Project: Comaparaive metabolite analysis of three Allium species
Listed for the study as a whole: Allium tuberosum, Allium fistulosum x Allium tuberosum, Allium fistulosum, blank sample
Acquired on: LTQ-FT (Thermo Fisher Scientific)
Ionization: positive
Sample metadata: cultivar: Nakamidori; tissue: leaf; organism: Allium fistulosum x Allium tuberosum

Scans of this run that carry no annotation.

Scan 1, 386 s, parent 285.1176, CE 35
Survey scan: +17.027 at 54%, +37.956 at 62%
Peak         mz           rel_int
1            239.1443     100
2            267.0457     71
3            223.0498     66
4            268.9704     55
5            197.1954     48
6            243.1761     34
7            187.1317     28
8            155.0814     27
9            270.1649     18
10           224.9717     14
11           241.2100     14
12           125.0826     13
13           105.0168     12
14           248.2802     12
15           147.1685     11
16           161.1529     10
17           244.0330     10
18           257.0816     9

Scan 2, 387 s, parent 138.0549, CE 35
Peak         mz           rel_int
1            120.1077     100
2            92.1350      82
3            94.0316      69

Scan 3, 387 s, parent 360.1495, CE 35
Peak         mz           rel_int
1            324.8909     100
2            342.9325     71
3            324.2613     27
4            342.1955     15
5            288.9615     15
6            306.3765     8
7            306.9860     7
8            127.1235     7
9            162.9923     7
10           198.0506     5
11           145.0806     5
12           259.0863     3
13           180.1047     3

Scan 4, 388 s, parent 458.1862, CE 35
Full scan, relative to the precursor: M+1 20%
Peak         mz           rel_int
1            439.2128     100
2            440.1880     83
3            342.7083     41
4            308.8927     39
5            277.7834     33

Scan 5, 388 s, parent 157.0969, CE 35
Peak         mz           rel_int
1            139.0576     100
2            111.0503     50
3            129.1113     23
4            140.1179     20
5            97.0444      15
6            121.1506     12
7            95.0684      5
8            115.0683     5
9            130.1246     3

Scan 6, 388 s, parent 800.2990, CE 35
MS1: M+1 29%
Peak         mz           rel_int
1            549.5602     100
2            717.7780     62
3            661.9443     48
4            468.2114     37
5            608.2630     33
6            782.1779     30
7            259.1607     28
8            637.8404     9

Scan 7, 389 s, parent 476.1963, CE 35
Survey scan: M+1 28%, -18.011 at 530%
Peak         mz           rel_int
1            458.2135     100
2            340.0124     70
3            400.8809     53
4            295.9311     52
5            223.8871     43
6            304.3134     36
7            382.9574     25
8            313.8856     20
9            369.3060     17
10           288.7470     14
11           341.2094     10
12           271.9790     10
13           342.7740     7
14           399.0265     5

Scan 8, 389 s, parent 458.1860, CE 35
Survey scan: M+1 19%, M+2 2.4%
Peak         mz           rel_int
1            439.1084     100
2            295.8370     72
3            253.1344     55
4            191.2190     41
5            440.2966     38
6            278.1704     30
7            354.1078     19
8            277.2929     19

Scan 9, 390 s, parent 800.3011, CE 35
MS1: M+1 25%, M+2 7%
Peak         mz           rel_int
1            288.2781     100
2            307.4546     22
3            260.2132     16
4            325.0662     10

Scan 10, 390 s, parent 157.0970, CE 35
Peak         mz           rel_int
1            139.0200     100
2            111.0390     53
3            140.0800     16
4            129.1414     13
5            97.1283      12
6            95.0737      6
7            115.1349     5
8            93.0064      5
9            130.1432     4
10           116.1255     3

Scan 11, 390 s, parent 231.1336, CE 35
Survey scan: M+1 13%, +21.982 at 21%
Peak         mz           rel_int
1            116.0624     100

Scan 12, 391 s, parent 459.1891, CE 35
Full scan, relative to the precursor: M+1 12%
Peak         mz           rel_int
1            325.9840     100
2            413.3445     52
3            291.2064     46
4            392.8984     23

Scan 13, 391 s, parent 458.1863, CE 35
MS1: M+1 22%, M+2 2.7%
Peak         mz           rel_int
1            277.6953     100
2            295.2092     64
3            325.1990     56
4            439.8019     40
5            258.9267     39
6            295.9801     28
7            289.2081     12

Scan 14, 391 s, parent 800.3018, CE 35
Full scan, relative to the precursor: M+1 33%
Peak         mz           rel_int
1            709.8486     100
2            457.9171     43
3            324.8852     42
4            295.9853     40

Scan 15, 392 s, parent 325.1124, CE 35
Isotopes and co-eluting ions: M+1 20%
Peak         mz           rel_int
1            288.8926     100
2            268.1623     62
3            271.0532     33
4            162.9968     21
5            288.2845     19
6            145.0199     17
7            258.8584     17
8            269.2037     12
9            127.0987     11
10           253.0421     10
11           307.0709     8
12           247.0286     4

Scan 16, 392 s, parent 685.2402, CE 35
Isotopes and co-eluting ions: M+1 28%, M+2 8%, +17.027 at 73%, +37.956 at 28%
Peak         mz           rel_int
1            251.0323     100
2            430.4020     66
3            429.8009     63
4            355.1389     59
5            340.9192     47
6            191.0761     40
7            326.0720     36
8            390.1034     35
9            669.1013     35
10           428.8887     33
11           338.3036     31
12           487.0092     30
13           342.0221     28
14           428.1608     20
15           446.2430     17
16           628.1328     16

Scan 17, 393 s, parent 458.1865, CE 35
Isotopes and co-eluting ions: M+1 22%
Peak         mz           rel_int
1            295.9048     100
2            386.9644     100
3            439.2752     75
4            278.0692     71
5            288.7583     46
6            440.2126     34

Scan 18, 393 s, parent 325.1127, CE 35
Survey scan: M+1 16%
Peak         mz           rel_int
1            288.8460     100
2            268.2139     73
3            271.0057     27
4            162.9561     21
5            258.9250     16
6            269.1878     15
7            145.0339     15
8            127.1112     12
9            306.9869     10
10           253.0264     10
11           247.1732     4
12           222.9002     4
13           217.0001     3

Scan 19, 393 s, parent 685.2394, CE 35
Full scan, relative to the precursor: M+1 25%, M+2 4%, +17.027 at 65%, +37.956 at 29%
Peak         mz           rel_int
1            430.2419     100
2            343.4006     80
3            668.3176     72
4            358.9808     61
5            341.0561     55
6            342.0683     50
7            429.2106     47
8            282.3437     47
9            355.7245     44
10           324.8414     38
11           326.0742     37
12           308.7981     26
13           280.9298     26
14           192.1130     20
15           221.0582     18
16           359.8892     14
17           669.2140     14
18           666.5333     14

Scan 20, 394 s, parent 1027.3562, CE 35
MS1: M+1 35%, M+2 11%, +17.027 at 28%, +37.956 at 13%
Peak         mz           rel_int
1            995.8105     100

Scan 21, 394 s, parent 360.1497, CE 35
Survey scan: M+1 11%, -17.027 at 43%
Peak         mz           rel_int
1            324.9893     100
2            342.9076     67
3            324.2881     27
4            288.9161     19
5            342.0740     12
6            306.7243     11
7            162.9799     7
8            198.1044     7
9            180.0029     7
10           276.7136     7
11           258.8644     5
12           127.1383     4
13           144.9542     3

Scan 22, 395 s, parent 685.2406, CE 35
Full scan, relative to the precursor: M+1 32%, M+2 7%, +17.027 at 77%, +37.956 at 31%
Peak         mz           rel_int
1            430.0710     100
2            341.2336     29
3            342.1099     29
4            429.1379     26
5            667.8815     21
6            356.2131     17
7            355.1895     14
8            522.0457     13
9            523.6203     11
10           325.9822     6
11           512.9296     6
12           446.1577     5
13           573.0535     5
14           576.9734     4
15           487.9201     4
16           486.9224     4
17           544.6165     4
18           207.1628     3

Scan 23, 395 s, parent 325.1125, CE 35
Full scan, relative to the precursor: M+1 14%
Peak         mz           rel_int
1            268.1756     100
2            288.8622     100
3            271.0895     22
4            269.2297     21
5            163.0315     16
6            258.9849     12
7            145.0314     12
8            127.0030     10
9            306.9932     8
10           253.0547     8
11           147.1299     4
12           247.0965     3
13           212.0638     3

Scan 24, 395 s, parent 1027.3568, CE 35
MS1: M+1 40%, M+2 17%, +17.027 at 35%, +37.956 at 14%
Peak         mz           rel_int
1            865.1155     100
2            894.8624     88

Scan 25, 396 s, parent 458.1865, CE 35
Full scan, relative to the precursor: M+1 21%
Peak         mz           rel_int
1            370.1981     100
2            342.2519     63
3            341.0928     54
4            440.3047     47
5            402.1805     25

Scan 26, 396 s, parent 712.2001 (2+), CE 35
Peak         mz           rel_int
1            540.9755     100
2            739.0488     26
3            370.0380     24
4            289.0418     8
5            576.8817     5
6            738.4235     4
7            396.8700     3

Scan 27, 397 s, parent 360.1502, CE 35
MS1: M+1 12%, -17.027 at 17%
Peak         mz           rel_int
1            324.9404     100
2            342.8963     57
3            288.9786     14
4            306.7663     12
5            342.1029     12
6            324.2732     11
7            163.0843     8
8            180.0244     5
9            258.7493     5
10           145.0838     4
11           198.1833     4
12           323.3312     4

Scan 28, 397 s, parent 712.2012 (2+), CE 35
Peak         mz           rel_int
1            540.9376     100
2            738.9494     26
3            370.0267     23
4            289.0124     7
5            576.9981     5
6            396.8601     3

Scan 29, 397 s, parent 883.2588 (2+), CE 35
Peak         mz           rel_int
1            540.7452     100
2            712.0671     86
3            370.2585     54
4            835.3884     41
5            850.3886     38
6            448.1779     30

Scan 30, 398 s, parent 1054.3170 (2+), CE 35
Peak         mz           rel_int
1            1820.5154    100
2            762.4348     94

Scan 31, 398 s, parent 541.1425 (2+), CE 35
Peak         mz           rel_int
1            369.9805     100
2            738.8592     75
3            288.9818     31
4            576.9827     23
5            737.1004     10
6            736.3619     9
7            280.1002     5
8            396.8843     5
9            516.7828     4
10           451.1014     4
11           486.8764     4
12           558.8580     4
13           324.6077     4

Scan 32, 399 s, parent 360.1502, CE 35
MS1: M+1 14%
Peak         mz           rel_int
1            324.9238     100
2            342.8232     65
3            324.2764     32
4            289.0652     15
5            306.6928     15
6            342.0883     12
7            163.0229     9
8            180.0136     6
9            198.1644     6
10           127.1262     5
11           145.0377     4
12           276.9861     4
13           259.0947     4
14           288.1666     4

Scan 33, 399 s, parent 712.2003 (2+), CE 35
Peak         mz           rel_int
1            540.9661     100
2            369.9620     26
3            739.0327     19
4            576.9197     7
5            289.0456     7
6            396.9918     4
7            324.9242     4
8            738.4237     3

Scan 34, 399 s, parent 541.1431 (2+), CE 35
Peak         mz           rel_int
1            369.9034     100
2            738.8779     82
3            288.9576     35
4            576.8381     24
5            736.3068     13
6            737.1880     10
7            397.0982     6
8            325.0989     6
9            279.9922     5
10           516.7849     5
11           450.9760     4
12           558.7891     4
13           370.5619     3

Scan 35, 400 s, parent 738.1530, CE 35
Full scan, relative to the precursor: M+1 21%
Peak         mz           rel_int
1            413.9620     100
2            723.3648     61
3            293.9269     48
4            515.8779     45
5            575.4995     35
6            633.8401     32
7            394.8295     30
8            567.1120     26
9            267.2923     24
10           729.6655     24
11           395.8671     19
12           630.1421     17
13           442.2518     15
14           516.7287     13
15           484.7664     11
16           485.7410     10
17           720.6190     10
18           605.8364     9

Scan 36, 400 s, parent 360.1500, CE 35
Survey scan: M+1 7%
Peak         mz           rel_int
1            324.9105     100
2            342.8494     53
3            288.9161     15
4            324.1528     13
5            342.1963     11
6            306.8295     11
7            163.0459     7
8            198.1609     7
9            276.8710     5
10           180.0135     5
11           145.1109     4
12           127.0650     4
13           258.8768     3

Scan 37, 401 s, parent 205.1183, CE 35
Peak         mz           rel_int
1            187.0887     100

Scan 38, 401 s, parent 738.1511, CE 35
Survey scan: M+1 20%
Peak         mz           rel_int
1            576.0540     100
2            427.0432     72
3            657.6600     69
4            294.1488     45
5            455.9405     41
6            599.4605     37
7            395.4072     37
8            722.9115     34
9            720.0071     34
10           516.0429     30
11           681.3865     28
12           648.0096     26
13           425.1410     26
14           540.2151     26
15           605.2870     21
16           516.9484     8

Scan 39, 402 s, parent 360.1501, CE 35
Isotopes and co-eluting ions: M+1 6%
Peak         mz           rel_int
1            324.9345     100
2            342.7230     75
3            324.2362     20
4            288.9764     13
5            306.8558     11
6            162.9702     8
7            145.0128     7
8            180.1405     6
9            198.1885     5
10           276.7064     5
11           306.1803     5
12           127.0914     5
13           288.3619     3
14           341.7510     3

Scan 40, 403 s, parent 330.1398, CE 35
Peak         mz           rel_int
1            198.0554     100
2            312.0657     33
3            295.0669     32
4            294.3495     29
5            258.9183     28
6            133.0870     17
7            286.0775     12
8            276.9173     7
9            152.1658     6
10           115.1510     6
11           270.2394     3

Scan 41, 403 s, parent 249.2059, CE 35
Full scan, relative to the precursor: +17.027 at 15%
Peak         mz           rel_int
1            173.0959     100
2            115.0107     30
3            231.0646     28
4            117.0867     19
5            205.0628     8
6            175.1543     7
7            101.0867     5
8            232.0832     5
9            203.1973     5
10           185.1347     5

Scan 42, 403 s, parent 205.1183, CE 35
Peak         mz           rel_int
1            187.0890     100
2            188.1311     4
3            170.1764     4

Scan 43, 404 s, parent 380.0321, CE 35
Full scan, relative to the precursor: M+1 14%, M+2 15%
Peak         mz           rel_int
1            312.0003     100
2            311.3252     19
3            310.1095     3

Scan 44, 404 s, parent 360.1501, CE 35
Peak         mz           rel_int
1            325.2183     100
2            330.0124     33
3            162.9335     31
4            288.8974     30
5            276.7318     29
6            180.2219     24
7            279.1611     22
8            315.0189     22
9            336.8412     22
10           343.3316     22
11           330.9325     17
12           300.0608     17
13           198.1752     14
14           258.9268     12
15           181.0081     12
16           322.8875     10
17           332.9695     8
18           239.2265     8

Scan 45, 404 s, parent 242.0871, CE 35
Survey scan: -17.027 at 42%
Peak         mz           rel_int
1            223.9938     100
2            224.8702     51
3            206.9245     20
4            188.9594     19
5            206.0076     3

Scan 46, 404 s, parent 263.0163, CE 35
Peak         mz           rel_int
1            245.0383     100
2            227.0038     13
3            148.1146     11
4            185.2356     9
5            228.1110     8
6            199.1505     8
7            217.1407     7
8            202.9852     5
9            246.1544     5

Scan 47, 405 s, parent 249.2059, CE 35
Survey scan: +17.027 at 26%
Peak         mz           rel_int
1            173.1846     100
2            114.9321     41
3            230.9861     38
4            117.0111     12
5            205.0929     11
6            232.0901     6
7            203.2307     6
8            101.0899     6
9            221.0366     5
10           175.1403     5
11           206.1501     4

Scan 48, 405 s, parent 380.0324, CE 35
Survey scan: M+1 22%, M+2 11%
Peak         mz           rel_int
1            311.8428     100

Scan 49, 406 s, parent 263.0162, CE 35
Peak         mz           rel_int
1            245.0751     100
2            227.1342     23
3            228.0475     20
4            216.9990     12
5            185.0047     8
6            203.1607     8
7            245.9684     7
8            199.1937     5
9            134.0441     5
10           187.1088     3

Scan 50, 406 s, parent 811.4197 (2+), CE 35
Peak         mz           rel_int
1            736.5568     100
2            680.0798     43
3            788.1130     21
4            737.4674     16
5            1164.5542    15
6            666.1215     12
7            1165.5245    11
8            722.6232     10
9            680.9968     9
10           793.1445     7
11           1065.4780    6
12           1221.5662    6
13           801.7169     5
14           1066.5101    4
15           994.4561     4
16           1222.5754    4
17           727.7472     3
18           723.6808     3

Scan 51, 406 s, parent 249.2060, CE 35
Peak         mz           rel_int
1            173.0367     100
2            231.0485     34
3            115.0573     29
4            205.0598     9
5            148.1498     8
6            100.9715     7
7            203.0989     4

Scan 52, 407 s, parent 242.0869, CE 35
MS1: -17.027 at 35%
Peak         mz           rel_int
1            224.0586     100
2            224.9354     31
3            206.8169     14
4            189.0577     13

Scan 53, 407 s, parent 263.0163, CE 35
Peak         mz           rel_int
1            245.1304     100
2            227.0270     25
3            228.0020     13
4            185.1376     13
5            217.0260     9
6            148.1725     8
7            203.2096     7
8            199.1339     5
9            187.0881     3
10           246.0881     3

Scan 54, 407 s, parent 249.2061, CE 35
Peak         mz           rel_int
1            231.0671     100
2            173.1396     73
3            148.1610     32
4            205.0834     22
5            117.1094     9
6            220.9926     9
7            203.2010     8
8            213.1164     7
9            175.1561     7
10           170.1565     6
11           193.0289     5
12           232.1733     5
13           134.0318     5
14           189.1716     5
15           206.1457     4
16           101.1190     4
17           229.0810     3

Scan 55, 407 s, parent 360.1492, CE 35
Peak         mz           rel_int
1            325.0152     100
2            342.8857     50
3            342.1435     43
4            324.3896     32
5            306.8728     24
6            351.2576     23
7            315.2415     17
8            163.0404     14
9            329.3073     12
10           283.2249     11
11           313.7297     11
12           289.2443     9
13           272.1469     9
14           178.2224     8
15           257.9402     8
16           329.9920     7
17           246.2514     7
18           287.1138     6

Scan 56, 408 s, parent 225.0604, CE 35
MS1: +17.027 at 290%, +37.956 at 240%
Peak         mz           rel_int
1            209.0235     100
2            207.1468     15
3            211.1001     6

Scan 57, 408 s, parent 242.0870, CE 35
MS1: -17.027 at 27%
Peak         mz           rel_int
1            224.0282     100
2            224.9164     47
3            189.0114     14
4            206.9675     14
5            206.1932     4

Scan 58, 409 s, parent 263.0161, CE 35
Peak         mz           rel_int
1            244.9731     100
2            227.1357     23
3            216.9467     13
4            228.1521     13
5            185.1550     11
6            203.0914     10
7            148.0969     4
8            130.1322     4
9            199.1762     4
10           246.0720     3
11           210.1989     3

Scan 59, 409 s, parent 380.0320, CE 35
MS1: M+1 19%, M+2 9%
Peak         mz           rel_int
1            311.9382     100

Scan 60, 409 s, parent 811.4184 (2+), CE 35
Peak         mz           rel_int
1            736.5803     100
2            680.0598     49
3            788.2224     18
4            737.6656     17
5            1164.5354    16
6            666.1571     12
7            681.0429     12
8            722.6163     11
9            1165.5299    8
10           1065.4922    7
11           793.0588     6
12           1221.5271    5
13           1066.5396    4
14           994.4910     4
15           728.0569     3
16           1222.5991    3
17           802.1656     3
18           793.8810     3

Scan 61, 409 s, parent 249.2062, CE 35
Peak         mz           rel_int
1            172.9936     100
2            231.0567     69
3            115.0793     30
4            148.1743     21
5            117.0746     13
6            175.0659     7
7            203.1451     6
8            100.9573     5
9            170.1332     4
10           205.0753     4
11           213.1181     4

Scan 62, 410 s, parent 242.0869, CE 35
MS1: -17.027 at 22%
Peak         mz           rel_int
1            224.0398     100
2            224.9915     43
3            188.8978     13
4            207.0300     11
5            198.1727     6
6            209.9712     3

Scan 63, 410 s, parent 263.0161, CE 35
Peak         mz           rel_int
1            245.0271     100
2            227.0514     27
3            217.1436     25
4            228.0772     17
5            147.1580     15
6            185.1090     10
7            245.9733     4
8            209.0853     3

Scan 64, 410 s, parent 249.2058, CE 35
Peak         mz           rel_int
1            173.0381     100
2            231.0052     52
3            115.1086     30
4            148.1544     16
5            117.0697     11
6            101.1012     6
7            175.1676     6
8            213.1427     5
9            203.1143     4
10           170.0812     3
11           204.9256     3

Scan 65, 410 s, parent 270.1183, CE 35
Peak         mz           rel_int
1            242.1362     100
2            254.0146     68
3            252.2640     60
4            182.2027     48
5            223.8984     38
6            229.1182     36
7            168.1083     33
8            227.0681     31
9            213.2546     31
10           261.7772     30
11           253.2811     27
12           206.0459     23
13           200.0127     18
14           226.0143     18
15           247.9832     17
16           203.9740     16
17           173.0853     14
18           237.9499     13

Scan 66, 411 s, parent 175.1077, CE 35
Peak         mz           rel_int
1            112.0609     100
2            129.1076     70
3            157.1334     25
4            115.1128     3

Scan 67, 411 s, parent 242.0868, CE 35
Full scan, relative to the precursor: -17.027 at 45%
Peak         mz           rel_int
1            224.0799     100
2            224.8630     43
3            206.9757     16
4            212.1297     11
5            198.2049     8
6            189.0004     7
7            206.2531     5
8            196.1623     4
9            210.0534     4
10           232.9591     4
11           214.1704     3

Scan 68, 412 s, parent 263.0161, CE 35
Peak         mz           rel_int
1            245.0285     100
2            217.0279     37
3            227.0756     29
4            228.0604     22
5            148.0993     11
6            147.1064     11
7            130.1108     10
8            199.1020     5
9            209.1077     4
10           203.0725     3
11           246.1135     3

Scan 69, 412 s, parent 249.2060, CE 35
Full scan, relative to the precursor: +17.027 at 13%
Peak         mz           rel_int
1            173.0170     100
2            231.0435     50
3            148.1694     16
4            116.9633     11
5            174.9047     7
6            100.9298     7
7            203.1712     6
8            205.0757     5
9            213.2377     4
10           170.1322     4
11           232.0398     3

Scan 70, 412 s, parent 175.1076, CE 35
Peak         mz           rel_int
1            112.0886     100
2            129.0802     73
3            157.0637     26

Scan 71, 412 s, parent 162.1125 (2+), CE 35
Peak         mz           rel_int
1            102.0789     100
2            90.0637      73
3            144.0818     37
4            126.2075     26
5            84.1226      24
6            72.1238      11
7            73.0792      9
8            76.1250      8
9            98.1096      4
10           87.1392      4
11           116.1544     3

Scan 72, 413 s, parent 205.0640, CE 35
Peak         mz           rel_int
1            188.0640     100
2            159.0835     87

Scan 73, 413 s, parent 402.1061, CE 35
Peak         mz           rel_int
1            288.1243     100
2            270.0756     19
3            385.2030     14
4            384.2607     11
5            386.2377     11
6            286.8433     10
7            366.2726     8
8            289.1345     8
9            330.0756     7
10           274.1276     7
11           360.9210     6
12           273.2261     6
13           383.2879     6
14           240.2050     5
15           324.1695     5
16           341.9412     4
17           183.2243     4
18           268.1177     3

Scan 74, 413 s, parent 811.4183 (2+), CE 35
Peak         mz           rel_int
1            736.7006     100
2            680.1433     50
3            737.5870     24
4            788.1910     17
5            722.6469     13
6            1164.5806    13
7            1165.5356    13
8            681.0847     12
9            666.4932     10
10           665.8426     7
11           793.2032     7
12           789.0350     6
13           1222.5360    6
14           1065.4744    6
15           794.0617     6
16           801.7737     5
17           1221.4961    5
18           723.5506     4
